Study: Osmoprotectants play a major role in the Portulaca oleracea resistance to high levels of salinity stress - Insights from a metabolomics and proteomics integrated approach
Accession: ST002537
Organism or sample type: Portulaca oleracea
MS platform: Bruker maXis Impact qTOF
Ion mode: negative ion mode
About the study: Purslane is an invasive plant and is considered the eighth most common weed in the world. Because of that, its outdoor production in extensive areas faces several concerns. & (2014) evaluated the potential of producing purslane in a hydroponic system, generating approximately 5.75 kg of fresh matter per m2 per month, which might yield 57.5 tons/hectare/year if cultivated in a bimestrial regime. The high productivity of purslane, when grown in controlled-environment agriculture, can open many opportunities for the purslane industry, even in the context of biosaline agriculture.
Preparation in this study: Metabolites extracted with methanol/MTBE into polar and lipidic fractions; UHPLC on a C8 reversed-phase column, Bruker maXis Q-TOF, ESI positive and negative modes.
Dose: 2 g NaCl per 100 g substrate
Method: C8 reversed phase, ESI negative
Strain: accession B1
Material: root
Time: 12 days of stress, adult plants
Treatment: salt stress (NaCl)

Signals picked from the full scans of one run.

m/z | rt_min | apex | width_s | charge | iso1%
215.9 | 17.32 | 7.8e2 | 3 | - | -
115.9 | 17.35 | 2.2e3 | 3 | - | -
144.9 | 17.35 | 2.1e3 | 4 | - | -
116.9 | 17.36 | 6.9e3 | 6 | 1 | 10
99.9 | 17.36 | 1.1e3 | 5 | - | -
171.9 | 17.38 | 9.7e2 | 15 | - | -
262.9 | 17.43 | 8.6e2 | 25 | - | -
190.9 | 17.44 | 5.2e3 | 27 | - | -
469.8 | 17.44 | 1.1e3 | 20 | - | -
498.8 | 17.44 | 1.6e3 | 19 | - | -
352.9 | 17.46 | 2.1e3 | 27 | - | -
326.8 | 17.47 | 1.1e3 | 19 | - | -
453.8 | 17.47 | 9.6e2 | 16 | - | -
317.9 | 17.47 | 8.0e2 | 8 | - | -
307.9 | 17.51 | 1.8e3 | 24 | - | -
207.0 | 17.52 | 7.7e2 | 12 | - | -
336.9 | 17.53 | 2.9e3 | 21 | - | -
113.0 | 17.60 | 8.0e2 | 13 | - | -
235.9 | 17.65 | 2.2e3 | 45 | - | -
207.0 | 17.69 | 7.6e2 | 19 | - | -
102.9 | 17.73 | 6.6e2 | 6 | - | -
113.0 | 17.83 | 8.7e2 | 6 | - | -
103.9 | 17.88 | 9.1e2 | 3 | - | -
207.0 | 18.02 | 7.7e2 | 6 | - | -
225.9 | 18.06 | 5.7e2 | 3 | - | -
180.9 | 18.13 | 7.4e2 | 12 | - | -
207.0 | 18.24 | 7.1e2 | 7 | - | -
207.0 | 18.31 | 7.2e2 | 2 | - | -
97.0 | 18.32 | 5.8e2 | 3 | - | -
207.0 | 18.51 | 6.5e2 | 5 | - | -
207.0 | 18.59 | 6.1e2 | 5 | - | -
235.9 | 19.11 | 5.8e2 | 2 | - | -
235.9 | 19.20 | 6.2e2 | 3 | - | -
235.9 | 19.41 | 6.7e2 | 6 | - | -
190.9 | 19.78 | 6.3e2 | 2 | - | -
235.9 | 19.98 | 5.4e2 | 4 | - | -
